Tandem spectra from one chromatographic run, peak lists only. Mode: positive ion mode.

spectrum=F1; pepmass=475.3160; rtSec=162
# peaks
475.3227 100
261.1107 69
234.1276 11
163.0679 9
457.3100 9
351.0369 9
173.1197 8
175.0767 8
181.0484 8
389.1340 8
179.0689 8
263.0860 7
275.1112 7
298.1501 7
308.0667 7
129.9365 7
333.0724 7
198.0730 7
239.0944 7
239.1310 7
251.1236 7
267.0848 7
291.0659 7
111.0452 6
172.1140 6
229.1200 6
269.1292 6
289.0377 6
459.4766 6
473.2802 6
129.0677 6
177.0923 6
181.1902 6
297.1448 6
337.9266 6
354.0980 6
END

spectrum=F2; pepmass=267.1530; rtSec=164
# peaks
267.1550 100
249.1094 11
265.1411 10
265.1057 4
207.0650 3
207.1366 3
217.0851 3
250.1447 3
220.1068 2
243.0483 2
121.1016 2
193.1926 2
105.0342 2
173.0883 2
239.1586 2
213.1136 2
141.0872 2
153.0878 2
180.9707 2
184.0973 2
187.1120 2
201.0443 2
174.0653 2
191.1037 2
191.1806 2
193.0711 2
149.0607 2
133.0621 2
176.0619 2
177.0525 2
204.0777 2
218.0733 2
247.0847 2
203.1402 2
231.1001 1
235.0945 1
END

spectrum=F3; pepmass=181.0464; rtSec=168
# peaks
181.0490 100
107.0694 30
153.0551 19
125.0607 14
163.1320 14
110.0343 12
179.0688 10
147.0426 10
160.0783 8
123.0434 8
131.0038 8
163.0781 8
134.0709 8
136.0881 8
155.0781 8
179.1073 8
130.0499 7
145.1198 7
148.0479 7
159.9651 7
162.0672 7
107.0467 7
123.1162 7
102.0423 6
118.0418 6
138.0854 6
105.0342 6
113.9616 6
141.9557 6
135.1158 6
161.0570 6
163.0273 6
164.1360 6
176.0408 6
119.0483 6
123.0093 5
END

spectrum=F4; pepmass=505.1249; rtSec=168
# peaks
505.1309 100
181.0463 12
211.1663 12
209.1531 10
191.1377 9
145.0466 9
435.1907 8
99.0801 8
164.0723 8
265.1065 8
343.0885 8
158.0848 8
182.0583 8
199.0591 7
255.0615 7
315.0890 7
400.1055 7
121.0994 7
175.1477 7
262.1527 7
148.0600 7
193.9590 7
253.0714 7
327.1483 7
355.1239 7
183.0469 6
191.0708 6
268.0702 6
311.1487 6
468.2719 6
502.2036 6
298.0773 6
462.1155 5
503.1292 5
134.1043 5
END

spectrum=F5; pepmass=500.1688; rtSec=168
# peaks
181.0481 100
337.1020 47
343.1024 21
153.0552 14
209.1519 13
199.0582 12
182.0553 12
338.1083 12
137.1012 7
183.0539 7
325.0816 7
271.0943 7
110.0397 6
123.0404 6
133.1018 6
151.0458 6
344.1067 6
141.0495 6
273.0389 6
97.0263 6
140.0430 6
216.0991 6
231.0622 6
239.1310 6
245.0922 6
313.0770 6
401.1680 6
149.1312 5
206.9879 5
283.0725 5
436.0082 5
484.1551 5
215.0482 5
229.0658 5
283.1529 5
301.0960 5
END

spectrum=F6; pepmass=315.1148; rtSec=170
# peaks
149.0585 100
105.0320 17
313.1630 15
150.0655 11
277.1181 7
151.0351 6
133.0667 5
181.0446 5
183.0953 4
279.1391 4
283.1582 4
300.1653 4
167.1117 3
109.0638 3
127.0406 3
130.0521 3
147.1228 3
179.0768 3
190.9581 3
215.0179 3
237.0836 3
245.1389 3
259.0939 3
237.1521 3
259.0427 3
277.0437 3
307.0590 3
107.0467 3
139.0754 3
153.0903 3
165.0849 3
177.0894 3
229.0899 3
253.0650 3
313.3233 3
122.0003 3
END

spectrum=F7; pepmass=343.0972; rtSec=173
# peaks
163.0732 100
105.0324 62
181.0481 28
137.0602 26
106.0360 12
164.0783 11
341.1586 10
325.0982 9
99.0460 7
155.0700 7
156.0888 7
92.0547 7
115.0539 7
242.1009 7
341.2607 7
151.0750 6
192.0366 6
285.1066 6
135.0765 6
175.0767 6
216.9797 6
263.0806 6
268.1483 6
306.1295 6
124.9629 6
189.0753 6
219.2082 6
114.9677 5
143.0851 5
341.1968 5
99.0797 5
150.1015 5
153.0682 5
167.1040 5
191.0326 5
206.0679 5
END

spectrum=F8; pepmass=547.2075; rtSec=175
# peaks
547.2153 100
545.1978 24
526.9911 18
347.1750 18
337.1073 17
285.1259 16
174.0706 12
137.0570 12
314.0804 12
268.1516 11
236.1367 11
307.1508 11
426.1099 11
533.8809 11
544.7078 11
343.0959 10
511.1858 10
519.0040 10
103.0368 10
193.0712 10
411.1851 10
468.1676 10
145.0658 10
389.1616 10
201.0924 9
431.9369 9
529.9512 9
181.0478 9
208.0706 9
275.1113 9
309.0551 9
365.1181 9
437.6912 9
545.2598 9
209.0497 8
229.9212 8
END

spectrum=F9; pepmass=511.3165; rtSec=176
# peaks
267.1559 100
268.1582 33
181.0466 15
228.9907 7
275.0915 7
174.0715 6
285.1190 6
319.1012 6
93.0743 6
110.9112 6
331.2101 6
359.2445 6
397.2513 6
123.0413 6
149.0535 6
225.1122 6
229.0814 6
268.1028 6
349.1138 6
471.2254 6
140.0431 5
163.0752 5
227.0303 5
240.2361 5
267.0914 5
349.1435 5
511.3118 5
114.0996 5
177.0553 5
209.0468 5
243.0857 5
420.1432 5
509.1568 5
148.0770 5
167.0321 5
189.0945 5
END

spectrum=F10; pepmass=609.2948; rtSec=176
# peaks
267.1562 100
365.1365 21
268.1599 15
366.1437 14
566.6545 7
217.0501 7
515.1628 7
183.0362 6
243.0299 6
366.1164 6
190.0937 6
295.1847 6
393.2552 6
201.2419 5
270.1707 5
367.0735 5
195.0682 5
317.1393 5
323.1797 5
247.0853 5
265.1371 5
285.1268 5
313.1827 5
327.0735 5
213.0558 5
255.0298 5
353.0364 5
437.1257 5
589.3048 5
214.0407 4
219.0288 4
226.0966 4
241.1275 4
297.1589 4
321.1848 4
325.2044 4
END

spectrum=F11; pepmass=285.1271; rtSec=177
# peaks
285.1292 100
114.0903 22
283.1490 10
261.0391 8
229.1006 7
243.2315 7
283.1159 7
247.2381 6
183.1043 6
265.1431 6
103.0744 5
274.7135 5
111.1216 5
101.0593 4
129.0520 4
150.1381 4
265.0905 4
131.0495 4
208.0707 4
252.1583 4
253.0873 4
97.0597 4
137.0931 4
166.0110 4
162.1022 4
169.0191 4
189.0700 4
199.2080 4
219.1936 4
227.1843 4
243.0517 4
128.9842 4
137.0268 4
196.1081 4
200.1013 4
209.1107 4
END

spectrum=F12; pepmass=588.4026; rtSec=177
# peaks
588.4074 100
404.1324 9
575.2056 7
315.1492 6
203.0595 6
512.7921 6
570.3918 6
533.1556 6
305.0905 5
556.8253 5
585.7485 5
183.1492 5
278.1105 5
285.1303 5
288.2509 5
307.1463 5
366.1372 5
498.0692 5
567.5353 5
148.0867 5
194.1059 5
215.0746 5
226.9974 5
227.0544 5
230.1837 5
339.1853 5
365.1297 5
374.1467 5
427.1573 5
449.0740 5
193.1210 4
207.1282 4
257.1106 4
288.0349 4
347.1479 4
418.2261 4
END

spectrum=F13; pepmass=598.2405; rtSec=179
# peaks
265.1049 100
235.0965 37
167.0673 36
205.0863 34
401.1578 31
217.0841 22
383.1451 21
218.0911 21
266.1074 20
402.1682 17
173.0599 15
419.1694 15
282.0869 13
181.0492 12
203.0672 12
247.0937 12
322.0868 11
190.0597 11
162.0793 8
191.0650 8
502.1548 8
99.0064 8
132.0893 8
292.0878 8
219.1024 8
340.0938 8
371.1505 8
145.0689 8
180.0820 8
511.7343 8
146.0624 7
166.0570 7
183.0657 7
202.0577 7
206.0874 7
243.0763 7
END

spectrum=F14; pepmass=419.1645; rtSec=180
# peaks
205.0850 100
217.0848 48
235.0953 37
265.1060 31
206.0868 29
167.0685 28
145.0644 26
247.0925 25
190.0599 24
383.1448 22
173.0589 21
351.1203 20
203.0676 19
202.0621 18
330.1081 17
331.1173 16
219.0978 15
117.0677 15
156.0558 15
401.1566 14
371.1471 14
266.1094 13
323.1321 13
291.0974 12
115.0538 11
155.0614 11
315.0933 10
174.0606 10
181.0511 9
208.0519 9
160.0524 8
128.0608 8
402.1635 8
210.0612 8
132.0549 8
339.1131 8
END

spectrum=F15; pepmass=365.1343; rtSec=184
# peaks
365.1349 100
259.0939 3
282.1132 3
125.0585 3
283.1527 3
123.0478 3
291.1880 3
305.2431 3
363.1224 3
125.1007 3
201.0134 3
201.1064 3
213.0731 3
133.0919 3
248.1412 3
277.1529 3
255.1091 2
267.2602 2
120.0580 2
137.0561 2
162.0666 2
311.0785 2
98.9748 2
109.0970 2
233.0610 2
244.1003 2
347.1772 2
99.0816 2
107.0673 2
265.0708 2
303.0933 2
309.2123 2
243.1026 2
310.2092 1
END

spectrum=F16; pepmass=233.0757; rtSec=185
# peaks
233.0775 100
217.1056 17
173.0797 6
105.0303 4
174.0855 4
155.0694 3
178.9988 3
218.1138 3
157.0565 3
107.0843 3
200.0532 2
202.0972 2
165.0037 2
178.0884 2
193.0849 2
212.0932 2
111.0419 2
117.0125 2
143.9543 2
210.0568 2
231.1013 2
131.0470 2
141.0707 2
192.0750 2
207.1394 2
222.1230 2
98.0709 2
199.0954 2
231.1497 2
135.0417 2
144.1071 2
164.0798 2
191.0926 2
205.0786 2
213.0933 2
231.0802 2
END

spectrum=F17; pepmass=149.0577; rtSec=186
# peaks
149.0589 100
105.0327 45
106.0357 9
147.0704 6
97.9882 5
121.0425 4
109.0284 4
132.0321 4
119.0385 4
132.0001 4
END

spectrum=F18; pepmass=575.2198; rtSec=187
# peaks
365.1347 100
366.1364 16
233.0745 12
337.1034 6
381.0452 6
367.1461 6
573.1258 5
545.1576 4
197.0053 4
259.0906 4
363.1740 4
573.6277 4
124.9851 4
181.0804 4
201.0922 4
382.1335 4
221.0872 4
179.0006 4
229.1048 4
363.0356 4
149.0607 3
191.0844 3
215.0219 3
216.0259 3
260.1959 3
263.1104 3
297.1450 3
364.0412 3
512.2783 3
223.0247 3
329.1217 3
472.1906 3
113.1057 3
224.1038 3
363.2133 3
367.2153 3
END

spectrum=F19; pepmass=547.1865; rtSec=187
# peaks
337.1041 100
338.1053 45
181.0467 16
526.9899 14
233.0781 12
153.0534 8
335.1781 8
364.1080 7
262.0657 6
538.4929 6
291.1947 5
339.1095 5
538.8810 5
99.0420 5
185.0772 5
236.1458 5
123.0081 5
217.1407 5
295.0479 5
136.0811 5
341.1283 5
342.0506 5
508.9788 5
154.0635 5
165.0465 5
179.0688 5
209.0783 5
221.1552 5
335.2201 5
401.2474 5
441.1792 5
267.0590 4
327.2236 4
335.1475 4
337.3383 4
339.0421 4
END

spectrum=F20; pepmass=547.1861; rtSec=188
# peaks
337.1032 100
181.0493 21
233.0775 18
338.1076 17
343.1002 8
327.1625 7
199.0588 7
339.1016 7
325.0890 6
335.1811 5
365.1292 5
534.1884 5
221.1138 4
466.4106 4
108.0156 4
259.0810 4
318.0425 4
374.1001 4
526.5010 4
488.1351 4
130.1065 3
207.1022 3
335.1444 3
405.1998 3
121.0272 3
124.0511 3
191.0871 3
293.1862 3
321.9190 3
348.0815 3
440.1150 3
518.9916 3
196.0494 3
233.9937 3
280.1597 3
480.0426 3
END

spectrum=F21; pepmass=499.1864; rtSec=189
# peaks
151.0387 100
185.0816 100
233.0714 60
153.0541 54
181.0509 51
289.1377 51
197.0137 48
281.1488 48
497.1726 48
299.1497 44
205.0615 43
388.2831 41
177.0974 40
220.0890 40
269.0800 40
295.0803 40
314.1013 40
426.4994 40
117.0512 38
125.0585 38
254.0906 38
297.0448 38
93.0339 36
114.1037 36
126.0631 36
141.0210 36
141.0517 36
234.0727 36
290.0862 36
459.1524 36
107.0898 35
152.0343 35
337.1009 35
357.0858 35
496.1821 35
108.0538 33
END

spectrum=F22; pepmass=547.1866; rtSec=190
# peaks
337.1035 100
338.1063 30
233.0779 28
181.0471 22
293.1587 6
335.1858 6
343.1042 6
365.1290 4
382.1255 4
526.9897 4
105.0667 4
115.0565 4
257.2440 4
538.5069 4
125.0583 3
153.0495 3
154.9951 3
357.0743 3
241.0777 3
127.0741 3
140.0440 3
163.0779 3
317.0609 3
332.1509 3
334.0705 3
361.0753 3
498.9471 3
507.2818 3
138.0314 3
155.0322 3
161.0581 3
248.1141 3
254.1031 3
339.1055 3
169.1222 3
171.0695 3
END

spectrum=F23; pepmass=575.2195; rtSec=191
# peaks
365.1349 100
366.1356 27
233.0773 14
381.0424 14
285.0659 5
365.2429 4
249.0419 4
367.1383 4
185.0750 3
137.0568 3
234.0847 3
255.0643 3
161.0657 3
363.1902 3
454.2363 3
327.1644 3
337.1031 3
418.6766 3
469.7265 3
149.0614 3
222.0369 3
283.1758 3
346.0996 3
389.1740 3
105.0687 3
186.1367 3
197.0096 3
266.0489 3
430.0417 3
439.1516 3
445.1843 3
450.1565 3
501.8155 3
193.1013 2
211.1039 2
259.0488 2
END

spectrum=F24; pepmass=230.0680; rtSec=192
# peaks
149.0587 100
211.0961 62
105.0328 38
150.0618 21
230.0691 17
212.0969 16
106.0336 10
99.0439 8
207.1364 6
215.0179 4
197.0116 4
191.0540 4
209.0982 4
221.1609 4
123.0433 4
198.1398 4
213.0728 4
213.1055 3
184.9884 3
212.0670 3
216.1309 3
100.9904 3
155.1040 3
189.1106 3
211.1636 3
98.9905 3
158.0845 3
209.0522 3
228.0826 3
228.1727 3
116.9866 3
163.9422 3
176.1065 3
187.9525 3
193.1206 3
160.9912 2
END

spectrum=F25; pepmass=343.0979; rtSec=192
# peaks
163.0740 100
181.0480 31
105.0330 30
325.0890 14
164.0755 13
137.0610 11
182.0490 8
106.0360 7
239.0846 4
103.0568 4
156.0717 4
295.0589 4
191.0842 3
219.0872 3
288.1702 3
121.0643 3
143.0896 3
177.0074 3
183.0520 3
213.0903 3
247.0224 3
317.1083 3
124.8628 3
133.0872 3
137.0927 3
281.0953 3
282.1430 3
305.1684 3
341.1515 3
119.0861 3
165.1230 3
239.1092 3
285.1801 3
110.0584 3
122.0968 3
133.0643 3
END

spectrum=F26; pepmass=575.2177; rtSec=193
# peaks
365.1333 100
366.1372 31
381.0452 20
233.0759 14
105.0326 9
267.0558 9
367.1393 8
365.1947 7
249.0451 7
307.1492 7
404.1676 6
287.0583 6
440.1147 6
363.0349 6
213.0641 5
486.1645 5
178.9952 5
197.0111 5
382.0478 5
472.1945 5
368.1364 4
192.0722 4
271.0828 4
143.0849 4
194.1498 4
251.0320 4
273.0274 4
372.1105 4
459.2332 4
232.7695 4
238.0328 4
367.2122 4
472.1472 4
115.0507 4
133.0689 4
160.9918 4
END

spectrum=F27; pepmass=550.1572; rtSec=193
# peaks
337.1030 100
338.1063 44
550.1625 14
233.0761 7
339.1040 7
548.3635 7
211.0635 7
538.5054 7
445.6543 6
548.2438 5
133.0253 5
221.0781 5
320.1198 5
527.0037 5
111.0430 5
197.0152 5
291.1436 5
95.0486 5
119.0796 5
123.0477 5
140.0711 5
208.1047 5
238.0221 5
547.2620 5
109.0636 4
147.0696 4
181.0508 4
184.9452 4
212.9784 4
244.1746 4
263.2061 4
267.0555 4
323.1506 4
340.2840 4
354.1118 4
513.1693 4
END

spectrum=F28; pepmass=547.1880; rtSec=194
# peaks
337.1031 100
338.1099 26
233.0757 17
526.9862 6
181.0482 6
234.0819 5
335.1783 5
162.0690 4
209.1184 4
399.2585 4
190.1017 4
216.7540 4
263.1868 4
335.1435 4
501.3126 4
419.9103 4
453.1524 4
454.1475 4
483.1620 4
282.9986 3
343.1018 3
355.0748 3
429.1888 3
226.0963 3
247.9198 3
291.0317 3
441.1456 3
473.1845 3
501.1621 3
388.7847 3
485.1525 3
522.3030 3
117.0705 3
153.0189 3
225.1138 3
286.1277 3
END

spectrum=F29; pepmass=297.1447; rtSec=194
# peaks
257.2473 100
279.1383 97
297.1476 89
237.0889 61
211.0734 29
239.2377 29
213.0880 28
238.0953 25
165.0713 21
251.1049 21
261.1255 19
149.0582 19
275.2560 18
258.2474 18
223.0750 17
280.1390 16
131.0470 14
153.0875 14
283.1513 14
226.0904 14
109.1006 12
133.0636 12
212.0750 12
148.0477 12
189.0724 12
193.1236 12
295.1509 12
96.0534 11
197.0584 11
235.0858 11
193.0562 11
111.0828 10
199.0750 10
137.1308 10
203.0847 10
252.1250 10
END

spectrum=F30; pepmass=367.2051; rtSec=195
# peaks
365.1349 100
367.2076 29
309.1636 7
365.1909 7
195.0990 5
245.0671 4
278.0869 3
123.0433 3
193.0820 3
222.1111 3
183.0333 3
151.0650 3
216.0872 3
277.0104 3
317.1672 3
349.1580 3
217.0908 3
236.0625 3
249.0672 3
285.1466 3
219.0697 3
234.1183 3
270.1116 3
291.1558 3
324.0806 3
137.0569 2
243.0975 2
257.0624 2
265.1462 2
312.1558 2
152.0416 2
214.0084 2
261.1234 2
251.1287 2
365.2294 2
END

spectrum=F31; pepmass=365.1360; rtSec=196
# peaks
365.1348 100
251.1231 6
195.0977 4
309.1662 3
305.0518 3
243.1004 2
306.0736 2
264.0810 2
345.2015 2
309.2132 2
151.0382 2
134.9955 2
213.1281 2
248.1111 2
304.0075 2
322.1293 2
325.1269 2
105.0667 2
265.1353 2
339.0895 2
349.1988 2
363.2075 2
109.0305 2
120.0863 2
171.1008 2
189.0040 2
267.1512 2
294.1195 2
362.1492 2
363.1633 2
293.1332 1
333.1219 1
END

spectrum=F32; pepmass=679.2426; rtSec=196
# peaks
365.1357 100
337.1054 57
366.1402 20
338.1062 17
335.1726 12
365.1970 12
139.0396 11
363.1714 9
250.0974 9
105.0300 8
138.0525 8
369.2116 8
119.0471 8
340.1338 8
357.0557 8
163.0728 7
280.1429 7
465.9425 7
519.1544 7
562.6758 7
387.2104 7
639.7222 7
137.0150 7
209.0954 7
340.1961 7
367.1457 7
109.0284 7
233.1185 7
415.1896 7
460.2820 7
651.5585 7
163.0525 6
207.0907 6
207.1107 6
213.0497 6
337.1629 6
END

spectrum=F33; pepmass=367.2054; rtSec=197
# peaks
365.1342 100
367.2062 30
251.1239 11
365.1927 7
243.0956 6
309.1622 6
265.1409 4
365.2316 4
247.0830 3
165.0847 3
317.1424 3
131.0515 3
250.1099 3
252.1224 2
233.0821 2
253.0995 2
339.1115 2
127.0696 2
166.0850 2
152.0588 2
263.1255 2
344.6698 2
END

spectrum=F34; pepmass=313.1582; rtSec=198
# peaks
313.1609 100
149.0583 28
279.1346 10
105.0323 9
211.0690 6
150.0643 6
280.1446 4
307.1332 4
277.1777 4
243.0575 3
268.0667 3
217.1025 3
286.0874 3
106.0431 3
151.0382 3
153.0924 3
180.0704 3
199.0673 3
295.1339 3
125.0974 3
131.0811 3
141.0187 3
157.0888 3
182.0742 3
215.1734 3
227.0779 3
289.2707 3
97.0987 2
103.0528 2
227.8846 2
131.0470 2
157.0664 2
165.0617 2
177.1636 2
199.0281 2
211.1618 2
END

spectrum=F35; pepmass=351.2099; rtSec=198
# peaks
351.2119 100
349.2006 12
235.0935 11
151.0944 10
293.1381 10
349.1586 7
121.0381 6
242.0790 6
138.0642 6
99.0400 6
219.1020 6
182.0528 6
328.6745 6
170.0621 5
215.1501 5
245.0795 5
165.1230 5
201.0555 5
205.0567 5
332.2163 5
129.0698 5
236.0968 5
307.1180 5
311.1082 5
333.2041 5
334.2198 5
147.1010 5
160.9926 5
178.0830 5
192.1714 5
217.1230 5
249.1268 5
279.1189 5
287.1687 5
333.1555 5
105.0341 4
END

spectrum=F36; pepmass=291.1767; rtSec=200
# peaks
201.1110 100
273.1664 32
111.0431 20
202.1148 19
183.1018 18
129.0535 17
101.0585 10
289.1103 9
191.1392 8
124.0819 5
209.1500 5
199.0784 5
257.1610 5
93.0684 5
109.0968 5
274.1655 5
126.0977 4
147.0647 4
201.1428 4
232.0965 4
238.0098 4
123.0388 4
135.1201 4
203.1101 4
271.2628 4
116.0594 4
163.1108 4
176.0960 4
206.1304 4
145.0967 3
155.1040 3
167.1474 3
191.0505 3
191.7857 3
220.1361 3
248.0890 3
END

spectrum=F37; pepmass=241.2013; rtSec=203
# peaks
241.2021 100
239.0890 32
163.0733 25
107.0877 15
164.0798 14
220.0908 13
207.1349 12
105.0307 12
223.0942 12
207.1021 11
106.0390 10
226.1082 10
239.2408 9
95.0835 9
200.1431 9
205.1298 8
211.0982 8
239.1554 8
140.1441 8
143.0992 8
185.0074 8
228.0677 8
232.1087 8
111.0430 8
168.9335 8
201.0837 8
203.0573 8
96.0904 7
112.0467 7
195.0706 7
225.1468 7
101.0604 7
102.0883 7
114.9995 7
192.0777 7
194.1498 7
END

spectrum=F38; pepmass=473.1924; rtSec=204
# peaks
473.1986 100
233.0766 10
423.2372 10
172.1165 9
261.1105 7
249.1393 7
463.3410 7
215.0363 7
451.1442 7
117.0920 6
177.0471 6
339.1114 6
421.2762 6
445.1592 6
457.2287 6
203.0733 6
303.1172 6
329.1251 6
356.1320 6
99.0399 6
149.0193 6
221.0959 6
365.1463 6
386.7488 6
445.2264 6
125.0606 5
173.1102 5
196.0354 5
210.1201 5
367.1643 5
373.1621 5
104.0563 5
203.0280 5
211.1127 5
219.0049 5
239.0201 5
END

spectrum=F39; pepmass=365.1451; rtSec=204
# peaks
363.2112 100
363.1662 94
270.1311 72
105.0321 69
177.0497 69
255.1564 69
345.1904 67
178.0564 64
223.0942 64
247.1349 64
167.0701 61
211.0635 61
347.1361 61
105.0667 58
108.9723 58
157.0165 58
239.0139 58
243.0972 58
247.0692 56
329.1540 56
335.9155 56
103.0528 53
161.0480 53
175.0239 53
179.0022 53
185.0561 53
187.0439 53
219.2138 53
265.1432 53
299.0843 53
301.2095 53
END

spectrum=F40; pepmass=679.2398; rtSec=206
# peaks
365.1339 100
337.1035 42
366.1355 33
338.1077 22
147.1178 11
181.0504 10
339.1077 9
365.1942 8
593.2003 8
165.0949 8
394.0869 8
253.0552 7
411.2490 7
415.1328 7
106.0410 7
132.0525 7
271.1450 7
290.1640 7
335.1818 7
497.2786 7
105.0300 7
301.1129 7
403.2368 7
463.1698 7
535.3235 7
155.0644 6
201.1219 6
251.1769 6
309.1630 6
313.0836 6
314.0945 6
335.0887 6
123.0433 6
166.0824 6
217.1200 6
302.2179 6
END

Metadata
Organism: Homo sapiens
Mass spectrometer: maXis
Sample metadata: material: skin swab
Data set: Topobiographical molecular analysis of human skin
